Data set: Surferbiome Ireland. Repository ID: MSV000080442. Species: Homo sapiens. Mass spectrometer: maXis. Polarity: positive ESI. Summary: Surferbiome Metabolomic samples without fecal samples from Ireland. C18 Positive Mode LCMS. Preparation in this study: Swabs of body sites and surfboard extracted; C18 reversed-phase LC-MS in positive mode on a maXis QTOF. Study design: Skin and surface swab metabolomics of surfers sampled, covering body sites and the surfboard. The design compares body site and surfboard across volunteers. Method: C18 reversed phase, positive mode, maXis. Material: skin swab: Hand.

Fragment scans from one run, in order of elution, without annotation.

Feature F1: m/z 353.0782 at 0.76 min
strong (>30%): 353.0779
medium (5-30%): 169.9115 201.9073 226.9442 230.1476 250.8996 265.0388 277.9161 300.8552 304.8681 306.0354 307.1979 313.1670 321.9873 334.8508 335.1600 342.8753 347.1879

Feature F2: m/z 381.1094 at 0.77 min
strong (>30%): 133.0838 137.0340 148.1043 181.0861 181.1048 183.1015 199.0955 203.0502 209.0765 211.0904 212.8935 223.0934 223.1214 225.1088 234.9948 289.1216 320.8719 322.9833

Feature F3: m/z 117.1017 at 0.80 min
strong (>30%): 117.1013
medium (5-30%): 89.0560 97.0640 100.0199 100.0744

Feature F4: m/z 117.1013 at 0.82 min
strong (>30%): 117.1017
medium (5-30%): 98.8721 99.0422 99.0798

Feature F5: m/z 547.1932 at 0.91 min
strong (>30%): 337.1055
medium (5-30%): 188.0808 233.0799 281.1035 338.1083 365.1367
weak (<5%): 102.9436 181.0863 185.0859 287.0941 300.0321 361.1337 386.1245

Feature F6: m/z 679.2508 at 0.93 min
strong (>30%): 337.1042 365.1353
medium (5-30%): 337.1573 338.1055 366.1406
weak (<5%): 243.1084 272.0717 287.3026 295.7023 367.1483 367.2027 482.1880

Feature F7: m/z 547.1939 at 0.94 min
strong (>30%): 337.1047 338.1071
medium (5-30%): 233.0800
weak (<5%): 149.0590 237.0257 281.1099 304.0496

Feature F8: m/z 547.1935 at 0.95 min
strong (>30%): 337.1039
medium (5-30%): 161.9916 188.0778 216.0257 233.0816 234.0818 338.1078 339.1125
weak (<5%): 183.1005 185.0450 291.7978 318.9199 335.2000 366.1367

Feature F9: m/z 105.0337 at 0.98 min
strong (>30%): 105.0354
medium (5-30%): 88.0179 90.0153 95.0476

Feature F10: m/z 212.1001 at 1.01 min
strong (>30%): 105.0331 149.0596
medium (5-30%): 95.0830 124.0736 149.0897 150.0643 153.0560 195.1233
weak (<5%): 89.0597 109.0644 109.0997 110.9198 135.0425 151.1951 153.0265 163.0781 167.0681 195.0674

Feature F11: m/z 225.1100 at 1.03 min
strong (>30%): 209.1572 225.1126
medium (5-30%): 100.9705 107.0209 107.0847 113.9699 125.0986 127.1200 135.1071 136.9131 146.0961 149.0573 155.0668 166.1188 167.0669 177.0034 207.1024 208.1320

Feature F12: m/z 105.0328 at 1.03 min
strong (>30%): 90.5706 105.0330

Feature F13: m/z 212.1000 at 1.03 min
strong (>30%): 105.0327 149.0601
medium (5-30%): 150.0632 167.0717 195.1183
weak (<5%): 151.0690 180.0658 193.1219 195.0640

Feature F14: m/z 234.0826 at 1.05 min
strong (>30%): 77.8910 99.0402 99.0818 105.0314 117.0871 151.0753 153.0928 181.0873 199.0994 199.1325 200.0682 207.0379 212.0649 215.0852 216.0668 216.9999 232.0999 234.0818

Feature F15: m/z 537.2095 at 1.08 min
strong (>30%): 337.1054 338.1093
medium (5-30%): 150.0679 183.0953 185.1154 206.9035 215.0161 223.1045 225.1092 250.7927 271.0825 321.2103 337.1550 347.1473 357.1553 365.1440 409.1036 413.1866

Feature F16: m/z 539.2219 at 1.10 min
strong (>30%): 337.1070
medium (5-30%): 149.0625 163.0713 167.0733 182.0210 223.1017 225.1097 226.1111 237.1053 266.1112 313.1214 337.2013 338.1076 361.0995 362.1049 365.1329 366.1472 369.1136

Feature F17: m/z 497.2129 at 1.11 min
strong (>30%): 337.1054
medium (5-30%): 133.0462 153.0534 157.0857 185.0801 199.0893 209.0804 244.0918 255.1270 267.1172 281.1017 314.0399 325.1554 336.9893 337.6787 338.1094 365.1388 372.1098

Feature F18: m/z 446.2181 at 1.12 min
strong (>30%): 118.0634 132.1020 168.0432 174.0799 183.1221 189.0659 205.1003 225.0674 227.9724 233.0803 239.0928 242.1299 247.0261 251.0193 261.1064 327.2412 372.1481 384.1696

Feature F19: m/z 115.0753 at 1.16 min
strong (>30%): 97.0639 115.0738
medium (5-30%): 97.0992
weak (<5%): 107.9028

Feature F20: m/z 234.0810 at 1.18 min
strong (>30%): 98.9728 99.0797 111.0830 125.0250 131.0869 139.0808 153.0903 155.1235 163.0761 167.0601 181.0843 191.0938 192.1063 199.0965 217.9933 224.2091 229.0449 234.0824

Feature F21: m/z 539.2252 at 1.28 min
strong (>30%): 225.1089 337.1034 338.1078
medium (5-30%): 149.0573 185.0786 190.7807 198.0421 223.1006 226.1146 229.1052 283.1630 306.0838 335.1816 339.1124 366.1327 389.1334 425.0238 471.1340

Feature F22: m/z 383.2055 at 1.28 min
strong (>30%): 139.1174 149.9850 159.0650 163.0609 167.0756 175.1541 181.0901 183.0997 223.0470 223.0947 225.1083 226.1093 241.0607 252.0697 269.0894 275.0865 367.2709 368.1361

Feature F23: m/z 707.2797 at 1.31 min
strong (>30%): 317.1225 365.1373 366.1364 499.0637
medium (5-30%): 169.0470 229.1534 285.1433 291.0884 307.9228 345.1609 347.1765 369.0559 404.0648 411.0555 420.0104 459.0879 507.2143 631.3179

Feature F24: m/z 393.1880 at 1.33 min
strong (>30%): 233.0779
medium (5-30%): 125.1007 139.0729 144.0632 181.0898 182.1173 183.0998 190.8439 191.1103 195.0630 201.0410 203.1292 223.0885 231.0681 235.0923 253.0261 337.0767 337.1082

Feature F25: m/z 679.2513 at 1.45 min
strong (>30%): 337.1040 365.1360
medium (5-30%): 166.9163 338.1085 366.1369 367.1402
weak (<5%): 188.0394 339.1358 367.9034 378.9506

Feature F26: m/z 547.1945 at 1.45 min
strong (>30%): 337.1058
medium (5-30%): 233.0775 338.1075 339.1106
weak (<5%): 365.1379 407.0532 438.9838

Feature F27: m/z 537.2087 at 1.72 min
strong (>30%): 225.1117 337.1057
medium (5-30%): 99.0797 120.0828 183.0977 186.0820 190.1059 207.0920 223.0915 269.0731 297.1241 298.0687 335.1779 338.1095 339.1110 365.1351 379.1365 389.9847

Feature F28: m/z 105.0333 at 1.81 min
strong (>30%): 105.0340
medium (5-30%): 87.0452

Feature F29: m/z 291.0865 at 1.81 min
strong (>30%): 101.0603 118.0872 119.0482 123.0432 132.1018 133.0998 137.0619 139.0395 163.0610 165.0556 169.0497 170.0877 171.0752 192.0927 213.1110 219.1366 276.1492 291.0838

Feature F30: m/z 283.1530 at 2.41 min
strong (>30%): 283.1523
medium (5-30%): 95.0484 123.0823 125.0607 137.0921 141.0943 167.0719 173.0951 183.1008 187.1127 189.0890 191.1079 209.1180 247.1396 249.1505 265.1441 267.1585 281.2054

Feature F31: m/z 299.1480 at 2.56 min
strong (>30%): 95.0494 109.0648 119.0881 173.0977 189.0849 197.0775 199.0962 200.1119 209.1165 220.1058 245.1549 247.1355 254.1467 263.1277 281.1422 281.1782 283.1507 297.1660

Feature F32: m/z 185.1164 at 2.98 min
strong (>30%): 109.0643 151.0767 167.1065 185.1152
medium (5-30%): 91.0517 95.0843 106.0380 108.0887 123.0780 126.0943 127.0403 139.1139 141.0928 149.0905 153.0484 156.0683 167.1450 168.1643

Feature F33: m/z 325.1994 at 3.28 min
strong (>30%): 325.1984
medium (5-30%): 99.0433 99.0817 125.0954 127.1130 135.0805 151.1118 167.1037 230.0704 231.1346 290.1515 291.1636 291.1918 307.0792 307.1141 309.2074 323.1438 323.1793

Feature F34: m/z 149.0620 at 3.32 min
strong (>30%): 105.0339 149.0616
weak (<5%): 106.0366

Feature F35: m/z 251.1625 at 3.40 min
strong (>30%): 251.1617
medium (5-30%): 123.0837 123.1190 133.0964 137.1353 153.0536 153.1151 162.8887 175.1150 190.1227 191.1121 208.0949 211.0762 213.0011 215.1397 233.1539 235.1401 243.1335

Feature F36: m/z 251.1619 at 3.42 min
strong (>30%): 251.1638
medium (5-30%): 84.8961 99.0481 99.0798 101.0584 109.0664 109.1004 117.0978 139.0707 151.0593 163.0814 165.0930 175.1159 180.0871 191.0995 235.1412 235.1707 238.0906

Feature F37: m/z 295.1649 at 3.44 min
strong (>30%): 259.1533 277.1555 295.1636
medium (5-30%): 99.0458 121.0390 135.0816 139.1096 159.1136 163.1110 167.1430 175.1095 179.1386 183.1032 193.1576 211.1330 237.0889 278.1579 279.1576

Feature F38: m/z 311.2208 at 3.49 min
strong (>30%): 97.0655 99.0455 109.0631 109.1009 123.0795 125.0607 125.0961 127.0754 143.1046 151.0762 161.1341 167.1425 183.1035 193.1617 199.1477 203.1431 293.1736 295.1911

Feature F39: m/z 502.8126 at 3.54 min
strong (>30%): 87.0418 89.0595 109.0644 113.0611 121.0628 133.0866 155.0698 158.1187 177.1116 279.1588 405.7727 433.2625 449.2909 469.2454 494.8077 501.2510 501.3090 502.8157

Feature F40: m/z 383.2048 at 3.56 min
strong (>30%): 139.0729 163.1117 184.0725 225.1069 351.2245 365.1908 366.1944 381.1853 381.2242 383.2064
medium (5-30%): 109.1016 127.0730 183.0996 261.1475 291.1688 329.1748 347.1450 367.1742

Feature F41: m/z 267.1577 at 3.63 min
strong (>30%): 267.1569
medium (5-30%): 109.0650 123.0805 127.1119 133.1027 137.0956 155.1048 159.9814 189.1232 190.1168 191.1424 195.1462 209.1152 231.1385 232.1965 236.1021 248.1713 249.1508

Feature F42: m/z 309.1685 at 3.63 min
strong (>30%): 273.1889 291.2004 309.1657
medium (5-30%): 135.0841 136.0784 145.1037 149.0961 155.1062 163.1074 167.1073 207.1342 209.1522 211.1695 263.0771 274.1845 292.2245 293.2074 307.1862

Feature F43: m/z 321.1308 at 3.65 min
strong (>30%): 321.1312
medium (5-30%): 118.0850 127.0840 137.0957 139.1162 165.0852 165.1184 177.0958 189.1068 197.1145 211.1174 227.1428 229.1534 265.1411 285.1803 305.1728 319.1115 319.1577

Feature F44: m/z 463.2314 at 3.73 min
strong (>30%): 99.0426 107.0488 123.0450 147.0797 153.0878 205.1207 233.0791 251.1263 287.1104 307.1680 373.1847 409.2542 427.2819 433.2181 461.2278 461.2550 461.2935 463.2253

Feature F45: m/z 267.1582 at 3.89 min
strong (>30%): 267.1570
medium (5-30%): 109.1017 129.0550 131.0825 141.0880 145.0983 147.1142 163.1296 171.1133 177.0933 189.1261 191.1064 211.1540 216.0667 231.1355 248.1177 249.1521 251.1626

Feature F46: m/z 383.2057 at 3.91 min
strong (>30%): 99.0458 100.0467 123.0429 125.0956 143.1046 163.1144 183.0986 207.1371 211.1367 215.1286 227.1313 283.1551 345.2014 349.1992 350.2318 365.1962 381.1850 383.2040

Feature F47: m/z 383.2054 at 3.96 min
strong (>30%): 99.0434 111.0784 125.0933 127.0746 143.1024 155.1054 183.0962 213.1081 233.0789 331.1859 347.1895 349.2023 351.2153 367.2091 381.1848 381.2188 383.2068
medium (5-30%): 209.1291

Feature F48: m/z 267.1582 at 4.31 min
strong (>30%): 267.1558
medium (5-30%): 124.1310 125.0985 125.1341 139.0800 167.1131 173.0925 173.1291 190.1361 191.1077 203.1491 207.1407 227.0878 227.1203 233.1507 249.1874 255.0761 261.0603

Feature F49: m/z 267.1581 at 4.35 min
strong (>30%): 267.1566
medium (5-30%): 95.0825 100.0856 109.0294 109.0976 123.0779 125.0582 133.1027 135.0818 162.1816 174.0748 184.0919 219.1399 231.1397 249.1538 249.1822 250.8463 263.0918

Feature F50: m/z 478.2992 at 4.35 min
strong (>30%): 99.0417 125.0947 145.1002 155.0767 189.1096 193.1239 219.1378 227.1261 245.1383 267.1530 267.1921 301.1694 441.3004 443.2582 461.2889 475.2665 476.2725 478.3021

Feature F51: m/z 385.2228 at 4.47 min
strong (>30%): 125.0960 183.1357 191.1794 211.1329 275.2003 351.2284 366.1980 367.2086 367.2354 385.2254
medium (5-30%): 81.0845 121.0980 127.0763 198.0829 207.1353 209.1157 261.2213 369.2034

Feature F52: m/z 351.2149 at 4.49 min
strong (>30%): 349.1989 351.2129
medium (5-30%): 76.0389 95.0824 101.0570 121.0629 127.0739 135.0817 138.0971 179.1067 299.6805 305.1248 315.1879 317.1661 333.2078 334.3016 335.1850 349.2901

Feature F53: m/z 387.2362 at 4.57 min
strong (>30%): 99.0445 125.0998 133.1030 143.1089 167.1065 197.1144 223.1004 223.1241 225.1478 285.1198 295.2236 315.2057 335.2190 351.2272 353.2344 367.2537 371.2412 385.1986

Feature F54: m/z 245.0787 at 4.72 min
strong (>30%): 245.0803
medium (5-30%): 81.0665 93.0676 97.0737 111.0851 133.0493 135.1138 137.0944 153.0935 153.1245 167.1450 176.7917 181.1609 205.1713 206.0863 211.1327 217.1021 227.1812

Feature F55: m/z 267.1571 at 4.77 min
strong (>30%): 109.0642 251.1976 267.1565
medium (5-30%): 97.0992 99.0784 109.1099 113.0696 116.0653 137.0973 139.1174 154.8266 177.1632 181.8679 205.1998 230.1353 233.1869 249.1508 249.1895

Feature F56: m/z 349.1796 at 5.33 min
strong (>30%): 85.0092 145.0176 163.0239
medium (5-30%): 86.0107 97.0067 109.0731 126.9827 127.0109 133.0585 140.0397 146.0202 151.0609 191.1033 227.0615 242.0478 257.7975 263.0210 315.1235

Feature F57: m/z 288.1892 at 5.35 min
strong (>30%): 106.0622 288.1899
medium (5-30%): 88.0564 89.0587 107.0642 227.1510 270.1796

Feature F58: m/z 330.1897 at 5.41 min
strong (>30%): 149.0265
medium (5-30%): 105.0075 119.0574 123.0872 135.0853 145.0654 147.0824 150.0271 155.0703 195.0936 268.2029 269.2029 277.1536 278.1566 279.1659 295.1596 296.1612 297.1710

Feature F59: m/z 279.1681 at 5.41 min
strong (>30%): 91.0330 95.0660 108.0664 128.9453 151.0815 162.0512 180.0464 189.0314 191.0465 203.0580 217.0825 233.0790 235.0370 243.1588 245.1340 261.0881 261.1659 279.1685

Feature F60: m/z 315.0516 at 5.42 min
strong (>30%): 149.0263
medium (5-30%): 105.0092 150.0303

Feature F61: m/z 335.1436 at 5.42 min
strong (>30%): 149.0263 150.0293 335.1430
medium (5-30%): 79.0334 99.0197 105.0084 107.9960 147.9305 157.0900 181.0798 214.9673 218.2289 260.9788 280.1837 309.9912 318.9435 319.2133 329.8689

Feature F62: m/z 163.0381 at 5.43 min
strong (>30%): 105.0096 163.0388
medium (5-30%): 106.0114 145.0677

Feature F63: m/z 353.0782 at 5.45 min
strong (>30%): 175.1280 279.2303 333.2050 335.2292 353.0761
medium (5-30%): 83.0853 101.0603 103.0762 105.0700 128.0776 134.0855 140.1652 155.0915 163.1271 243.2168 289.1587 296.2186 317.2325

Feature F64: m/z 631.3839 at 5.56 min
strong (>30%): 149.0599
medium (5-30%): 150.0633 263.2345 281.2467 299.2579 315.1241 317.2127 317.2697 318.2152 337.1034
weak (<5%): 123.1165 300.2617 316.1263

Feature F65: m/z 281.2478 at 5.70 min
strong (>30%): 83.0836 86.9340 93.0697 94.0754 95.0826 125.1343 135.1165 139.1529 151.1153 156.1456 197.1588 199.2023 227.1211 235.0560 237.1881 263.1558 263.2074 263.2398

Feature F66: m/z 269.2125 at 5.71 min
strong (>30%): 95.0864 121.1046 123.1167 132.0905 149.0640 163.0308 164.1138 169.1559 225.1840 240.2061 248.1336 251.1989 252.1957 269.2135
medium (5-30%): 149.1368 188.1216 235.1322 251.0763

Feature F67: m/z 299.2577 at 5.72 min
strong (>30%): 97.0659 98.1008 105.0333 109.1040 135.1210 144.1134 155.1399 167.1060 211.0999 239.2341 245.2204 247.1396 261.2327 279.2298 280.2336 281.2454 299.2547
medium (5-30%): 247.0854

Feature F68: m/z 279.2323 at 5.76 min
strong (>30%): 83.0816 99.0809 109.0981 121.1132 127.1097 149.0235 155.1508 163.1129 165.1265 167.1065 181.1272 211.1451 212.1949 221.1864 223.0974 263.1520 263.2004 279.2341

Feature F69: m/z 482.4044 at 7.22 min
strong (>30%): 465.3766 466.3827 482.4023
medium (5-30%): 89.0622 97.0991 133.0849 163.1293 177.1132 209.1112 237.2303 283.1758 284.1757 295.2199 327.2910 429.3329 445.3494 447.3428 480.3767

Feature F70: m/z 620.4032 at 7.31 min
strong (>30%): 523.4184 540.4466 541.4464
medium (5-30%): 85.0994 89.0573 127.1451 133.0846 177.1129 221.1395 327.2050 329.3007 365.1404 426.2618 524.4220 540.5148 542.4545 545.4052 617.3985

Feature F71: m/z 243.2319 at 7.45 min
strong (>30%): 243.2304
medium (5-30%): 85.0389 89.0596 111.0809 113.1354 117.0955 120.0794 135.1185 166.1262 167.1655 176.1578 189.8427 195.1711 201.0803 206.7888 207.1463 208.1460 211.9082

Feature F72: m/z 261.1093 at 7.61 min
strong (>30%): 261.1118
medium (5-30%): 83.0363 99.1153 147.1164 165.1336 181.1501 189.8674 209.1653 215.0945 226.1629 227.1682 257.0895 258.7079
weak (<5%): 84.0665

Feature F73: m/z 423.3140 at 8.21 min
strong (>30%): 121.1000 180.9887 423.3143
medium (5-30%): 108.0907 149.1300 171.1208 175.1120 175.1473 181.0538 195.1267 198.9967 213.1660 239.0617 257.2297 293.1119 311.1240 349.1755 367.1888

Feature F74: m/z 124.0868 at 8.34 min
strong (>30%): 124.0871
weak (<5%): 96.0655
